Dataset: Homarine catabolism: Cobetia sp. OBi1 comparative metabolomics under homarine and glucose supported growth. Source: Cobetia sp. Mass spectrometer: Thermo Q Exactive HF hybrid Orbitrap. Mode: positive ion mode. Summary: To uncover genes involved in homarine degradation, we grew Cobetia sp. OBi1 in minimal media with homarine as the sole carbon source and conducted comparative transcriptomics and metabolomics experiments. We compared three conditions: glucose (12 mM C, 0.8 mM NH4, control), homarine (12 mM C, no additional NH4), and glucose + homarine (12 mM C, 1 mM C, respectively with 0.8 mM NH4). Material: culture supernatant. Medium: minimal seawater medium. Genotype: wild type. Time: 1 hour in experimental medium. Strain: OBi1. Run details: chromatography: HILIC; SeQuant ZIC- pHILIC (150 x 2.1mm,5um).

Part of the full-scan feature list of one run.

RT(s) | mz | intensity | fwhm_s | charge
261 | 150.113 | 2.2e4 | 6 | -
261 | 84.082 | 2.1e4 | 11 | -
261 | 235.081 | 1.8e4 | 10 | -
262 | 87.056 | 7.4e4 | 20 | -
262 | 82.066 | 3.1e4 | 34 | -
262 | 89.060 | 1.9e4 | 10 | -
262 | 316.321 | 1.8e4 | 16 | -
262 | 167.107 | 1.7e4 | 9 | -
263 | 330.264 | 3.0e4 | 35 | -
263 | 153.103 | 2.6e4 | 9 | -
263 | 536.166 | 2.6e4 | 40 | -
263 | 171.138 | 2.5e4 | 10 | -
263 | 204.124 | 2.5e4 | 7 | -
263 | 84.045 | 2.4e4 | 10 | -
263 | 186.113 | 1.7e4 | 15 | -
263 | 128.144 | 1.6e4 | 5 | -
264 | 60.058 | 8.1e4 | 148 | -
264 | 256.166 | 3.8e4 | 27 | -
264 | 405.135 | 3.3e4 | 33 | -
264 | 334.311 | 2.9e4 | 41 | -
264 | 237.912 | 2.6e4 | 40 | -
264 | 95.019 | 2.5e4 | 34 | -
264 | 436.343 | 2.3e4 | 22 | -
264 | 144.102 | 2.3e4 | 46 | -
264 | 217.089 | 2.3e4 | 5 | -
264 | 218.155 | 2.0e4 | 23 | -
265 | 105.045 | 9.1e4 | 9 | -
265 | 382.151 | 2.8e4 | 11 | -
265 | 127.062 | 2.6e4 | 117 | -
265 | 89.035 | 2.6e4 | 32 | -
265 | 94.053 | 2.3e4 | 8 | -
265 | 157.098 | 2.0e4 | 13 | -
265 | 135.077 | 1.7e4 | 7 | -
266 | 102.092 | 1.5e5 | 120 | -
266 | 99.056 | 1.4e5 | 48 | -
266 | 294.124 | 9.3e4 | 173 | -
266 | 299.044 | 5.6e4 | 58 | -
266 | 199.049 | 5.3e4 | 57 | -
266 | 475.298 | 4.6e4 | 71 | 1
266 | 113.059 | 3.6e4 | 18 | -
